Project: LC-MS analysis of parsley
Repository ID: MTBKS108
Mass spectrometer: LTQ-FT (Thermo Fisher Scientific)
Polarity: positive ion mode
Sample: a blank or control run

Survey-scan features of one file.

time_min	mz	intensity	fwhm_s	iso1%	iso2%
29.28	502.641	4.1e3	26	-	-
29.40	614.332	6.8e3	26	-	-
29.40	552.900	6.4e3	12	-	-
29.40	691.120	5.9e3	12	-	-
29.52	614.298	6.3e3	14	-	-
29.52	552.869	5.4e3	9	-	-
29.52	227.983	4.9e3	135	-	-
29.56	391.284	8.3e3	1232	-	-
29.64	274.007	5.3e3	28	-	-
29.67	614.309	1.0e4	19	-	-
29.67	552.879	9.5e3	12	-	-
29.67	691.094	8.6e3	12	-	-
29.67	789.819	4.5e3	16	-	-
29.71	502.618	6.0e3	24	-	-
29.79	552.897	5.9e3	30	-	-
29.79	198.185	4.5e3	26	-	-
29.95	614.344	4.3e3	17	-	-
29.95	552.914	4.2e3	19	-	-
29.95	691.150	4.1e3	12	-	-
30.07	552.887	8.6e3	9	-	-
30.07	691.105	8.0e3	12	-	-
30.11	502.641	4.9e3	16	-	-
30.14	614.336	7.9e3	16	-	-
30.14	552.905	7.3e3	9	-	-
30.14	691.125	6.4e3	21	-	-
30.30	614.286	4.1e3	10	-	-
30.30	552.857	4.0e3	12	-	-
30.34	614.313	8.4e3	29	-	-
30.34	691.099	7.1e3	19	-	-
30.38	552.884	7.7e3	19	-	-
30.38	502.623	5.3e3	19	-	-
30.46	274.007	4.1e3	69	-	-
30.50	614.323	6.8e3	33	-	-
30.50	552.892	6.0e3	33	-	-
30.50	502.630	4.3e3	29	-	-
30.54	324.207	1.4e4	140	22	-
30.66	614.335	6.1e3	12	-	-
30.66	691.125	4.9e3	19	-	-
30.90	552.869	5.7e3	26	-	-
30.90	691.079	5.6e3	24	-	-
30.90	502.611	4.1e3	55	-	-
31.02	614.295	6.9e3	29	-	-
31.02	552.861	6.5e3	19	-	-
31.02	502.602	4.2e3	14	-	-
31.14	614.309	6.1e3	19	-	-
31.14	691.098	5.1e3	21	-	-
31.26	691.086	5.4e3	29	-	-
31.26	227.983	4.1e3	43	-	-
31.30	552.876	5.4e3	21	-	-
31.42	614.326	6.9e3	22	-	-
31.42	552.894	6.1e3	20	-	-
31.46	614.316	6.3e3	32	-	-
31.51	502.625	4.2e3	20	-	-
31.51	227.983	4.0e3	13	-	-
31.55	691.114	5.6e3	17	-	-
31.67	614.361	6.2e3	19	-	-
31.71	552.921	5.7e3	21	-	-
31.71	691.151	5.2e3	14	-	-
31.75	552.908	7.6e3	19	-	-
31.75	552.926	4.5e3	19	-	-
31.75	789.865	4.4e3	19	-	-
31.79	614.335	8.1e3	26	-	-
31.79	502.643	5.3e3	19	-	-
31.82	691.125	6.1e3	21	-	-
31.82	502.636	4.2e3	26	-	-
31.90	502.646	4.1e3	14	-	-
31.90	199.988	4.1e3	50	-	-
31.98	227.983	4.2e3	33	-	-
32.06	614.313	8.2e3	12	-	-
32.06	552.883	7.5e3	12	-	-
32.06	614.301	6.8e3	29	-	-
32.06	691.085	4.9e3	29	-	-
32.10	552.873	5.2e3	29	-	-
32.26	614.285	5.7e3	17	-	-
32.26	691.066	5.0e3	14	-	-
32.50	227.983	4.6e3	24	-	-
32.54	199.988	4.1e3	67	-	-
32.66	227.983	4.1e3	36	-	-
32.70	614.322	6.0e3	14	-	-
32.70	552.892	5.4e3	24	-	-
32.70	691.113	5.4e3	7	-	-
32.94	614.286	4.3e3	21	-	-
32.98	614.295	5.8e3	21	-	-
32.98	552.867	5.5e3	17	-	-
32.98	691.076	5.0e3	24	-	-
32.98	502.603	4.1e3	17	-	-
33.02	614.277	5.4e3	9	-	-
33.02	552.851	4.7e3	9	-	-
33.02	691.064	4.5e3	19	-	-
33.13	614.314	4.6e3	10	-	-
33.13	552.885	4.4e3	36	-	-
33.21	614.322	7.6e3	14	-	-
33.21	691.104	6.2e3	33	-	-
33.21	227.983	4.0e3	19	-	-
33.29	614.303	7.1e3	31	-	-
33.33	198.185	4.5e3	107	23	-
33.41	324.207	1.3e4	191	24	-
33.41	552.876	6.4e3	7	-	-
33.41	502.614	4.3e3	19	-	-
33.49	691.076	4.2e3	12	-	-
33.53	614.321	6.7e3	10	-	-
33.53	552.895	6.0e3	14	-	-
33.53	502.629	4.0e3	12	-	-
33.61	199.988	4.0e3	50	-	-
33.69	614.328	6.7e3	17	-	-
33.89	614.314	6.6e3	17	-	-
33.89	691.100	5.6e3	17	-	-
33.97	614.306	6.4e3	33	-	-
33.97	227.983	4.2e3	41	-	-
34.09	614.291	6.5e3	19	-	-
34.09	552.867	5.6e3	26	-	-
34.17	614.335	6.8e3	28	-	-
34.21	614.346	5.4e3	21	-	-
34.36	552.894	5.6e3	14	-	-
34.44	552.871	5.6e3	12	-	-
34.44	691.084	5.6e3	12	-	-
34.48	436.342	4.5e3	31	-	-
34.60	614.319	6.4e3	48	-	-
34.60	227.983	5.0e3	50	-	-
34.60	502.629	4.0e3	36	-	-
34.72	552.894	4.7e3	22	-	-
34.76	691.106	5.5e3	55	-	-
34.80	436.342	4.8e3	201	-	-
34.92	552.861	5.9e3	12	-	-
35.00	691.092	5.5e3	55	-	-
35.04	614.307	6.8e3	17	-	-
35.04	552.873	6.4e3	22	-	-
35.24	552.903	4.8e3	12	-	-
35.28	502.613	4.1e3	33	-	-
35.36	614.329	7.6e3	19	-	-
35.36	552.892	6.5e3	7	-	-
35.36	502.630	4.2e3	9	-	-
35.44	227.983	4.1e3	73	-	-
35.52	614.287	6.1e3	17	-	-
35.52	552.859	5.4e3	14	-	-
35.52	691.071	5.0e3	19	-	-
35.63	614.328	5.8e3	9	-	-
35.63	691.117	4.5e3	12	-	-
35.67	552.877	5.6e3	12	-	-
35.71	249.206	4.0e3	14	22	-
35.79	552.882	6.0e3	17	-	-
35.95	691.075	9.2e3	14	-	-
35.95	502.602	6.5e3	21	-	-
35.95	199.988	5.0e3	31	-	-
36.03	614.317	6.4e3	23	-	-
36.03	691.104	5.3e3	26	-	-
36.07	552.877	6.4e3	31	-	-
36.15	614.295	6.5e3	16	-	-
36.15	691.082	5.6e3	16	-	-
36.26	614.307	7.3e3	26	-	-
36.26	691.092	5.9e3	26	-	-
36.26	502.618	4.5e3	14	-	-
36.46	614.346	6.8e3	7	-	-
36.46	552.913	6.1e3	7	-	-
36.46	691.138	5.6e3	19	-	-
36.54	552.895	6.2e3	24	-	-
36.58	614.300	7.5e3	12	-	-
36.58	691.084	6.2e3	12	-	-
36.58	502.615	4.3e3	9	-	-
36.58	227.983	4.1e3	28	-	-
36.62	614.322	7.8e3	19	-	-
36.70	552.890	6.7e3	12	-	-
36.70	691.112	6.3e3	12	-	-
36.70	502.627	4.4e3	40	-	-
36.74	552.879	5.6e3	17	-	-
36.74	691.094	5.4e3	21	-	-
36.82	324.207	1.3e4	118	24	-
36.82	614.315	6.0e3	7	-	-
36.86	552.904	5.2e3	19	-	-
36.89	614.347	4.1e3	19	-	-
36.93	614.321	7.4e3	19	-	-
36.97	552.900	6.3e3	59	-	-
36.97	198.185	4.0e3	28	-	-
37.05	227.983	4.2e3	35	-	-
37.17	552.911	5.8e3	31	-	-
37.17	691.135	5.4e3	16	-	-
37.21	502.640	4.3e3	64	-	-
37.25	614.340	6.6e3	14	-	-
37.29	614.316	5.0e3	16	-	-
37.37	227.983	4.7e3	45	-	-
37.41	249.206	4.0e3	19	-	-
37.44	614.356	7.5e3	16	-	-
37.44	552.924	6.3e3	14	-	-
37.44	691.151	6.0e3	9	-	-
37.52	552.892	5.6e3	7	-	-
37.56	691.119	6.5e3	69	-	-
37.60	614.333	7.6e3	59	-	-
37.80	614.293	5.7e3	9	-	-
37.84	614.314	7.1e3	21	-	-
37.84	552.881	6.5e3	14	-	-
37.88	691.098	6.0e3	14	-	-
37.88	502.618	4.3e3	14	-	-
38.03	614.339	5.9e3	12	-	-
38.03	691.126	5.3e3	12	-	-
38.03	552.906	4.5e3	21	-	-
38.07	614.350	6.8e3	14	-	-
38.07	691.137	5.1e3	21	-	-
38.15	614.312	6.7e3	26	-	-
38.15	249.206	4.4e3	30	-	-
38.15	502.625	4.3e3	48	-	-
38.23	199.987	4.0e3	87	-	-
38.27	249.206	4.1e3	14	-	-
38.34	691.121	5.4e3	7	-	-
38.42	552.879	5.7e3	24	-	-
38.63	789.846	4.2e3	27	-	-
38.67	614.331	6.9e3	14	-	-
38.67	502.638	5.0e3	20	-	-
38.71	614.296	5.9e3	29	-	-
38.71	552.869	5.1e3	34	-	-
38.71	691.080	4.8e3	36	-	-
38.79	614.341	7.7e3	16	-	-
38.79	552.908	6.7e3	12	-	-
38.79	691.132	6.2e3	12	-	-
38.79	502.645	4.6e3	9	-	-
38.83	614.321	7.9e3	19	-	-
38.94	552.890	6.9e3	19	-	-
38.94	691.108	6.6e3	19	-	-
38.94	502.630	4.8e3	16	-	-
38.94	198.185	4.1e3	144	-	-
39.10	324.207	1.3e4	137	19	-
39.10	614.309	8.0e3	16	-	-
39.10	552.880	7.4e3	14	-	-
39.10	691.096	6.4e3	12	-	-
39.10	502.620	5.1e3	9	-	-
39.14	227.983	4.0e3	45	-	-
39.25	249.206	4.2e3	38	-	-
39.29	614.342	7.1e3	26	-	-
39.41	614.327	5.7e3	26	-	-
39.53	552.903	6.7e3	16	-	-
39.53	502.642	4.8e3	28	-	-
39.57	614.333	7.7e3	14	-	-
39.57	691.121	6.2e3	19	-	-
39.61	249.206	4.3e3	33	-	-
39.61	502.636	4.0e3	7	-	-
39.64	199.029	4.0e3	54	-	-
39.72	552.894	6.4e3	49	-	-
39.72	502.627	4.2e3	33	-	-
39.88	614.334	7.8e3	7	-	-
39.88	552.901	6.9e3	7	-	-
39.88	502.638	4.4e3	9	-	-
39.92	324.207	1.2e4	23	-	-
39.92	552.876	7.3e3	23	-	-
40.00	614.324	7.0e3	9	-	-
40.00	614.343	5.2e3	19	-	-
40.00	552.910	4.5e3	19	-	-
40.00	502.632	4.3e3	14	-	-
40.03	614.316	7.0e3	14	-	-
40.03	691.106	5.9e3	33	-	-
40.03	552.885	5.9e3	19	-	-
40.07	198.185	4.4e3	44	17	-
40.11	691.090	6.8e3	33	-	-
40.19	614.288	7.1e3	14	-	-
40.19	614.298	6.5e3	19	-	-
40.19	552.861	5.8e3	16	-	-
40.35	691.081	5.4e3	38	-	-
40.50	324.207	1.4e4	47	22	-
40.54	249.206	4.6e3	14	-	-
40.62	614.315	9.2e3	21	-	-
40.62	502.624	5.4e3	16	-	-
40.66	552.883	8.4e3	26	-	-
40.66	691.102	7.8e3	30	-	-
40.74	227.983	4.2e3	93	-	-
40.85	614.292	6.3e3	9	-	-
40.85	691.077	5.2e3	9	-	-
40.85	552.863	5.2e3	14	-	-
40.85	502.606	4.2e3	9	-	-
40.89	249.206	4.5e3	30	-	-
40.89	520.332	4.3e3	19	26	-
41.01	324.207	1.2e4	16	-	-
41.05	502.636	4.6e3	7	-	-
41.09	502.613	4.8e3	28	-	-
41.09	227.983	4.0e3	19	-	-
41.24	324.207	1.2e4	23	-	-
41.24	614.295	7.3e3	16	-	-
41.24	552.869	6.3e3	14	-	-
41.24	502.607	4.0e3	14	-	-
41.32	691.094	6.6e3	44	-	-
41.36	502.620	4.3e3	28	-	-
41.55	614.331	8.3e3	16	-	-
41.55	552.888	6.8e3	28	-	-
41.55	691.121	6.8e3	12	-	-
41.63	614.320	8.0e3	51	-	-
41.67	552.895	7.7e3	35	-	-
41.67	502.633	5.8e3	44	-	-
41.70	198.185	4.7e3	137	-	-
41.82	564.358	8.3e3	16	-	-
41.86	249.206	4.6e3	23	-	-
41.97	614.327	6.2e3	7	-	-
42.17	614.296	7.4e3	14	-	-
42.17	552.864	6.2e3	9	-	-
42.17	502.610	4.2e3	19	-	-
42.21	691.079	6.3e3	9	-	-
42.25	502.618	5.2e3	30	-	-
42.28	691.098	6.4e3	35	-	-
42.28	789.822	4.2e3	63	-	-
42.36	552.872	5.3e3	12	-	-
42.56	324.207	1.3e4	179	-	-
42.56	691.116	5.9e3	19	-	-
42.56	502.636	4.5e3	26	-	-
42.60	614.332	7.1e3	12	-	-
42.64	608.385	7.9e3	14	40	-
42.67	552.885	7.6e3	35	-	-
42.67	691.104	7.3e3	14	-	-
42.67	198.185	4.8e3	44	-	-
42.71	552.896	6.7e3	14	-	-
42.75	614.325	7.5e3	23	-	-
42.75	199.029	4.1e3	42	-	-
42.83	198.185	4.5e3	32	-	-
42.95	614.305	7.8e3	25	-	-
42.95	552.877	7.2e3	16	-	-
42.95	691.092	6.7e3	32	-	-
42.99	614.296	8.3e3	21	-	-
42.99	691.081	7.4e3	18	-	-
42.99	552.870	7.3e3	18	-	-
42.99	249.206	4.2e3	44	-	-
43.02	502.613	4.8e3	16	-	-
43.06	502.620	5.1e3	74	-	-
43.10	614.314	8.2e3	21	-	-
43.14	552.884	7.7e3	32	-	-
43.14	691.101	7.0e3	32	-	-
43.18	552.896	5.6e3	14	-	-
43.21	614.322	6.2e3	23	-	-
43.25	552.890	5.0e3	16	-	-
43.29	552.869	7.0e3	30	-	-
43.29	502.606	4.2e3	12	-	-
43.37	652.411	7.1e3	14	41	-
43.45	502.625	4.7e3	30	-	-
43.68	614.314	7.9e3	16	-	-
43.68	552.884	6.7e3	16	-	-
43.68	249.206	4.0e3	44	-	-
43.80	614.324	4.8e3	21	-	-
43.84	198.185	4.3e3	74	-	-
43.84	502.626	4.2e3	30	-	-
43.88	552.876	7.5e3	16	-	-
43.88	502.611	5.0e3	12	-	-
43.95	249.206	4.6e3	21	-	-
43.95	502.607	4.5e3	41	-	-
44.07	502.622	5.0e3	21	-	-
44.07	696.436	4.9e3	14	45	-
44.11	614.316	9.8e3	21	-	-
44.14	552.890	8.7e3	16	-	-
44.14	691.102	7.9e3	16	-	-
44.14	789.826	5.1e3	18	-	-
44.14	520.715	4.8e3	684	-	-
44.14	502.628	4.7e3	16	-	-
44.14	520.464	4.0e3	672	47	-
44.30	391.284	7.4e3	505	-	-
44.34	614.295	7.8e3	32	-	-
44.34	552.868	7.0e3	28	-	-
44.37	552.899	6.8e3	14	-	-
44.49	614.305	7.0e3	16	-	-
44.57	691.092	7.1e3	37	-	-
44.57	198.185	4.2e3	76	-	-
44.61	249.206	4.0e3	51	-	-
44.64	614.325	8.3e3	28	-	-
44.64	552.894	7.4e3	16	-	-
44.64	691.114	6.8e3	30	-	-
44.72	324.207	1.3e4	60	-	-
44.72	789.821	4.2e3	39	-	-
44.80	614.302	8.1e3	14	-	-
44.80	552.874	7.4e3	14	-	-
44.88	552.884	6.7e3	23	-	-
44.88	502.622	5.2e3	49	-	-
44.95	614.321	7.7e3	16	-	-
44.95	552.890	6.9e3	18	-	-
44.95	691.109	6.6e3	16	-	-
44.95	502.628	4.3e3	16	-	-
44.99	614.293	6.0e3	16	-	-
45.14	552.876	7.1e3	16	-	-
45.14	502.616	4.8e3	21	-	-
45.26	614.331	5.9e3	12	-	-
45.26	552.900	5.1e3	21	-	-
45.34	614.294	8.9e3	26	-	-
45.34	552.865	7.7e3	12	-	-
45.34	691.077	7.0e3	26	-	-
45.34	789.799	4.5e3	25	-	-
45.41	502.605	5.0e3	21	-	-
45.58	614.282	7.8e3	10	-	-
45.58	552.852	6.7e3	17	-	-
45.58	691.063	6.3e3	10	-	-
45.58	502.597	4.1e3	10	-	-
45.85	614.333	4.4e3	12	-	-
45.89	552.862	4.6e3	14	-	-
45.93	249.206	4.5e3	28	-	-
45.97	502.619	5.9e3	25	-	-
45.97	789.817	4.4e3	25	-	-
46.00	614.312	9.0e3	32	-	-
46.04	198.185	4.8e3	63	24	-
46.08	324.207	1.3e4	111	-	-
46.08	614.320	5.9e3	14	-	-
46.16	552.867	7.0e3	44	-	-
46.16	502.610	5.0e3	25	-	-
46.27	614.302	9.1e3	23	-	-
46.27	552.874	8.0e3	16	-	-
46.27	691.091	7.5e3	42	-	-
46.35	614.293	5.5e3	14	-	-
46.43	614.323	8.5e3	12	-	-
46.43	691.111	7.1e3	14	-	-
46.43	552.895	7.0e3	16	-	-
46.43	502.633	5.1e3	23	-	-
